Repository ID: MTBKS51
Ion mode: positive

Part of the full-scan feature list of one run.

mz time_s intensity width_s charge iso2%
528.402 739 1.1e2 29 1 -
182.952 739 6.0e1 4 - -
184.981 739 5.4e1 6 - -
180.952 739 3.8e1 4 - -
401.285 740 4.7e1 10 - -
445.302 741 3.2e1 4 - -
410.343 741 5.8e1 10 - -
141.959 741 4.5e1 7 - -
485.383 741 4.3e1 3 - -
396.326 742 6.6e1 15 - -
139.988 742 5.7e1 4 - -
423.327 742 4.6e1 8 - -
440.351 743 1.1e2 46 - -
335.275 743 6.6e1 15 - -
410.338 743 5.6e1 4 1 -
279.158 743 3.4e1 6 - -
151.950 743 7.3e1 15 - -
366.318 743 4.5e1 14 - -
512.414 743 3.3e1 5 - -
153.949 744 6.3e1 17 - -
380.322 744 4.0e1 7 - -
184.984 747 5.3e1 5 - -
101.069 747 3.8e1 56 - -
498.394 748 4.5e1 4 1 -
130.960 748 3.6e1 6 - -
468.374 749 4.2e1 8 - -
190.978 749 3.7e1 9 - -
125.956 749 3.5e1 14 - -
528.399 750 5.9e1 6 - -
184.984 752 5.9e1 8 - -
141.956 752 5.3e1 3 - -
484.381 753 6.7e1 5 - -
498.393 754 3.5e1 9 - -
396.332 755 3.9e1 4 - -
151.948 756 7.6e1 10 - -
440.349 756 6.9e1 42 - -
600.457 759 3.6e1 9 - -
335.271 759 3.4e1 8 - -
180.951 760 5.1e1 14 - -
113.963 760 4.2e1 40 - -
184.983 761 7.6e1 15 - -
468.385 762 4.3e1 6 - -
454.369 762 4.1e1 12 - -
149.951 764 1.3e2 213 - -
512.405 764 6.0e1 8 - -
484.381 764 6.0e1 11 - -
141.922 764 4.5e1 18 - -
454.365 764 3.5e1 9 - -
186.960 764 4.8e1 3 - -
396.335 764 4.3e1 6 - -
440.356 765 5.3e1 5 - -
279.157 765 4.3e1 5 - -
171.984 765 3.6e1 18 - -
468.378 766 4.8e1 11 - -
141.984 766 3.3e1 8 - -
380.318 767 3.2e1 12 - -
335.277 768 3.3e1 2 - -
130.008 769 4.0e1 11 - -
149.021 770 1.1e2 39 - -
115.964 770 3.9e1 60 - -
600.452 771 3.7e1 8 - -
484.376 772 5.3e1 5 - -
279.152 772 3.4e1 9 - -
205.085 772 3.2e1 6 - -
154.971 772 3.6e1 3 - -
141.982 773 4.2e1 14 - -
572.429 773 3.2e1 10 - -
186.967 774 5.8e1 12 - -
556.424 774 4.3e1 3 - -
512.406 774 5.1e1 21 - -
125.959 774 3.2e1 6 - -
174.957 775 3.5e1 3 - -
190.980 775 4.2e1 5 - -
180.949 775 3.9e1 10 - -
468.382 776 5.0e1 3 - -
528.402 777 5.3e1 23 - -
143.959 777 4.7e1 40 - -
556.438 777 3.5e1 4 - -
396.332 777 4.3e1 4 - -
101.070 778 4.1e1 29 - -
335.276 778 3.5e1 3 - -
468.377 779 4.5e1 10 - -
614.467 779 3.5e1 4 - -
158.001 781 5.9e1 26 - -
424.358 781 3.9e1 8 - -
396.340 782 4.8e1 14 - -
223.985 782 4.2e1 40 - -
125.958 783 3.7e1 6 - -
171.984 783 4.1e1 15 - -
410.347 784 5.8e1 41 - -
424.353 784 4.6e1 8 - -
484.380 784 6.4e1 17 - -
410.356 784 3.8e1 4 - -
121.958 785 5.6e1 94 - -
454.369 785 3.9e1 21 - -
396.335 785 4.8e1 8 - -
658.511 786 3.5e1 4 - -
130.958 786 3.3e1 8 - -
141.976 786 5.9e1 3 - -
570.449 786 3.9e1 16 - -
115.961 787 3.6e1 4 - -
498.390 787 3.6e1 11 1 -
143.919 788 3.7e1 44 - -
141.981 789 4.2e1 5 - -
130.007 789 3.7e1 19 - -
468.381 791 3.7e1 4 - -
614.470 792 4.1e1 18 - -
186.975 792 5.9e1 5 - -
182.956 793 9.0e1 24 - -
158.962 793 5.2e1 24 - -
184.983 794 8.7e1 15 - -
139.924 794 6.1e1 99 - -
454.366 794 4.3e1 16 - -
103.505 794 7.8e1 230 - -
180.952 794 5.0e1 18 - -
410.349 795 6.2e1 9 - -
125.958 795 3.7e1 8 - -
143.958 796 5.4e1 12 - -
165.986 796 3.9e1 4 - -
401.285 796 3.5e1 13 - -
113.014 796 3.6e1 30 - -
440.353 797 4.6e1 4 - -
174.955 798 3.4e1 5 - -
180.948 798 3.4e1 7 - -
335.274 799 3.7e1 28 - -
556.431 800 3.5e1 9 - -
102.506 801 1.3e2 244 - -
440.347 801 5.4e1 3 - -
512.401 801 3.7e1 7 - -
184.981 801 8.1e1 7 - -
484.375 802 5.9e1 13 - -
102.127 802 3.3e1 38 - -
157.999 803 5.0e1 9 - -
113.013 803 4.1e1 10 - -
121.956 803 4.3e1 9 - -
223.986 803 4.3e1 16 - -
482.388 803 3.7e1 5 - -
468.376 804 4.3e1 9 - -
746.549 804 3.2e1 7 - -
154.968 804 4.1e1 10 - -
165.986 804 3.8e1 17 - -
484.382 805 5.9e1 2 - -
422.374 805 3.5e1 4 - -
572.428 805 3.5e1 11 - -
746.561 806 4.5e1 12 - -
438.380 806 3.5e1 5 - -
424.372 806 5.0e1 7 - -
141.921 807 5.9e1 96 - -
113.014 807 3.5e1 6 - -
396.340 808 4.6e1 14 - -
408.352 808 4.4e1 5 - -
702.529 808 4.3e1 9 - -
149.023 808 3.5e1 6 - -
614.470 809 3.7e1 5 - -
335.269 809 3.4e1 12 - -
484.376 810 6.3e1 5 1 -
186.979 810 4.8e1 5 - -
158.001 810 4.3e1 37 - -
366.314 810 3.6e1 8 - -
140.994 810 4.8e1 46 - -
180.947 810 4.3e1 4 - -
440.354 811 5.4e1 16 - -
104.504 811 6.0e1 204 - -
171.981 811 3.6e1 10 - -
143.960 812 6.0e1 16 - -
614.472 812 5.3e1 5 1 -
482.390 812 4.4e1 4 - -
403.228 813 4.9e1 8 - -
570.456 814 4.9e1 6 - -
408.356 814 3.3e1 5 - -
182.953 814 9.6e1 13 - -
153.949 814 7.3e1 65 - -
190.976 815 5.1e1 16 - -
180.949 815 4.7e1 6 - -
143.917 815 4.1e1 8 - -
878.629 815 3.6e1 5 - -
174.958 816 4.2e1 24 - -
512.396 816 4.0e1 8 - -
498.393 816 3.5e1 15 - -
746.553 817 5.3e1 8 - -
484.375 817 6.8e1 19 - -
572.442 817 4.1e1 9 - -
436.386 817 3.8e1 9 - -
702.519 818 5.9e1 8 - -
141.982 818 4.8e1 18 - -
834.595 818 4.4e1 13 1 -
422.368 818 3.8e1 12 - -
154.963 818 3.4e1 3 - -
171.984 818 3.4e1 9 - -
468.380 819 4.1e1 14 - -
243.881 819 3.7e1 16 - -
186.973 819 5.9e1 4 - -
526.415 819 5.7e1 16 - -
443.329 820 3.2e1 6 - -
180.953 821 5.0e1 5 - -
158.961 821 3.8e1 5 - -
498.402 821 3.5e1 5 - -
410.354 822 5.6e1 26 - -
403.223 822 5.5e1 8 - -
512.406 822 4.6e1 10 - -
396.333 822 4.1e1 11 - -
165.982 822 3.2e1 5 - -
403.229 822 6.2e1 5 - -
452.397 822 3.9e1 12 - -
425.207 822 3.3e1 5 - -
440.354 823 5.8e1 7 - -
410.357 824 5.7e1 6 - -
408.352 824 3.6e1 6 - -
186.979 824 6.0e1 12 - -
556.430 824 3.4e1 7 - -
141.979 825 5.8e1 6 - -
154.967 825 3.3e1 5 - -
158.965 826 4.0e1 9 - -
335.274 826 3.6e1 18 - -
747.565 826 3.5e1 8 - -
526.428 826 6.4e1 7 - -
424.370 827 5.9e1 19 - -
151.949 828 9.3e1 89 - -
422.372 828 4.6e1 14 - -
440.346 829 5.0e1 4 - -
110.016 829 3.8e1 26 - -
436.388 829 4.2e1 6 - -
498.389 830 4.0e1 7 - -
410.350 830 6.8e1 10 - -
438.383 830 6.3e1 6 - -
101.069 830 5.3e1 57 - -
335.267 830 4.1e1 8 - -
423.351 830 3.3e1 7 - -
468.373 831 4.4e1 7 - -
448.384 831 3.7e1 16 - -
878.634 831 3.5e1 8 1 -
190.978 831 5.2e1 19 - -
834.607 832 5.6e1 15 - -
834.596 833 5.0e1 6 1 -
746.547 833 7.0e1 4 1 -
174.957 833 4.4e1 16 - -
153.949 834 7.6e1 63 - -
139.923 834 6.3e1 57 - -
158.960 834 3.6e1 23 - -
143.920 834 3.4e1 9 - -
628.500 834 3.4e1 7 - -
556.429 835 4.3e1 4 - -
468.385 835 4.2e1 5 - -
174.955 836 4.4e1 6 - -
145.956 836 3.5e1 4 - -
616.463 836 3.2e1 5 - -
454.378 836 5.2e1 9 - -
834.607 837 4.6e1 5 - -
556.432 837 4.1e1 4 - -
746.555 837 9.3e1 38 - -
436.378 837 4.9e1 6 - -
542.428 837 3.8e1 9 - -
450.401 838 4.9e1 18 - -
790.581 838 7.9e1 30 - -
426.395 838 3.3e1 6 - -
482.399 839 6.9e1 14 1 -
540.436 839 3.8e1 10 - -
243.883 839 3.6e1 11 - -
702.527 839 1.1e2 30 - -
438.387 839 7.5e1 9 - -
615.480 839 5.2e1 12 - -
468.378 839 4.9e1 4 - -
498.395 839 4.8e1 13 - -
180.951 839 4.5e1 6 - -
465.384 839 3.6e1 4 - -
410.351 840 6.9e1 11 - -
462.399 840 4.7e1 11 - -
436.387 840 4.4e1 5 - -
584.472 840 3.7e1 4 - -
704.512 840 3.4e1 5 - -
424.374 841 7.7e1 25 - -
616.467 841 3.5e1 4 - -
615.488 842 4.9e1 5 - -
145.953 842 3.4e1 17 - -
452.401 842 6.5e1 12 - -
512.403 842 5.0e1 19 - -
439.386 842 4.3e1 3 - -
658.502 843 1.3e2 27 1 27
482.403 843 7.9e1 4 - -
394.339 843 3.7e1 11 - -
438.382 844 9.0e1 8 - -
223.985 844 6.3e1 37 - -
140.996 844 5.6e1 4 - -
527.431 844 4.3e1 12 - -
174.960 844 3.4e1 5 - -
443.326 844 3.4e1 4 - -
790.574 844 6.2e1 6 - -
672.513 844 3.3e1 11 - -
141.983 845 6.3e1 18 - -
703.532 845 5.4e1 27 - -
180.948 845 4.8e1 10 - -
335.273 845 3.6e1 4 - -
556.427 845 3.5e1 7 - -
619.433 845 3.3e1 7 - -
453.402 845 3.2e1 8 - -
614.476 846 1.4e2 30 - -
496.411 846 5.2e1 3 - -
426.402 846 3.8e1 11 - -
441.365 846 3.3e1 4 - -
408.356 846 5.5e1 11 - -
529.425 846 3.4e1 8 - -
151.949 847 8.7e1 44 - -
482.394 847 7.9e1 4 - -
834.602 847 3.7e1 12 - -
143.919 847 3.4e1 12 - -
186.979 847 6.7e1 9 - -
615.475 847 5.5e1 7 - -
659.516 847 5.4e1 4 - -
171.983 848 3.4e1 9 - -
512.412 848 4.2e1 6 - -
174.953 849 3.4e1 3 - -
451.400 849 3.4e1 8 - -
487.363 849 4.7e1 20 - -
448.380 849 3.8e1 10 - -
243.880 849 3.7e1 8 - -
661.217 850 7.1e1 12 - -
790.580 850 5.9e1 5 1 -
572.440 850 5.3e1 6 - -
443.324 850 4.3e1 6 - -
366.320 850 3.4e1 3 - -
570.451 850 1.4e2 56 - -
141.979 850 6.3e1 2 - -
496.418 850 5.5e1 3 - -
540.442 850 3.6e1 6 - -
703.539 851 4.8e1 25 - -
174.959 851 3.4e1 3 - -
422.362 852 4.6e1 6 - -
615.486 852 5.5e1 4 - -
115.964 852 4.8e1 92 - -
121.958 852 4.5e1 19 - -
483.394 852 3.9e1 4 - -
616.464 852 3.7e1 5 - -
506.457 852 3.2e1 5 - -
571.447 853 6.1e1 5 - -
180.952 853 5.4e1 35 - -
490.424 853 3.4e1 5 - -
526.423 853 1.3e2 50 1 -
571.459 853 5.4e1 27 - -
396.332 853 4.6e1 25 - -
102.126 853 4.4e1 47 - -
356.384 854 4.9e1 5 - -
377.312 854 4.2e1 4 - -
379.303 854 3.2e1 5 - -
421.352 854 4.2e1 4 - -
584.462 854 4.1e1 16 - -
174.956 855 3.9e1 6 - -
661.219 855 8.3e1 9 - -
436.386 855 4.2e1 7 - -
542.410 855 3.5e1 4 - -
439.392 856 5.2e1 16 - -
465.398 856 4.2e1 6 - -
411.361 856 3.3e1 5 - -
790.586 856 4.7e1 10 - -
394.345 856 3.6e1 18 - -
401.284 856 3.6e1 6 - -
483.405 856 3.5e1 8 - -
662.221 857 3.8e1 8 - -
678.253 857 3.8e1 6 - -
703.523 857 3.8e1 5 - -
528.413 857 6.6e1 5 - -
423.338 857 4.3e1 7 - -
438.387 858 1.1e2 14 - -
452.402 858 9.7e1 13 - -
540.445 858 5.4e1 3 - -
490.429 858 4.9e1 7 - -
615.480 858 4.6e1 5 - -
143.918 858 3.8e1 30 - -
145.951 858 3.7e1 4 - -
463.387 858 3.3e1 4 - -
702.533 858 9.1e1 7 - -
424.370 858 6.3e1 10 - -
223.983 858 5.9e1 5 - -
422.367 858 4.6e1 5 - -
512.405 858 4.6e1 14 - -
527.430 859 4.8e1 14 - -
408.360 859 5.2e1 6 - -
142.987 859 3.7e1 4 - -
143.959 860 8.1e1 54 - -
443.327 860 5.3e1 6 - -
335.271 860 4.6e1 4 - -
165.986 860 3.5e1 14 - -
401.272 860 3.5e1 5 - -
658.500 860 1.1e2 15 - -
462.393 860 4.9e1 9 - -
190.977 860 4.8e1 36 - -
180.949 860 4.6e1 5 - -
556.434 860 4.2e1 13 - -
171.978 860 3.9e1 3 - -
474.390 860 3.5e1 7 - -
485.380 861 3.4e1 11 - -
223.987 861 5.8e1 3 - -
468.379 862 4.7e1 4 - -
145.956 862 3.6e1 8 - -
494.449 862 3.2e1 5 - -
614.481 863 1.2e2 50 - -
484.374 863 7.8e1 3 - -
572.439 863 5.5e1 6 - -
335.267 863 4.5e1 7 - -
659.505 863 4.2e1 5 - -
475.406 863 3.6e1 6 - -
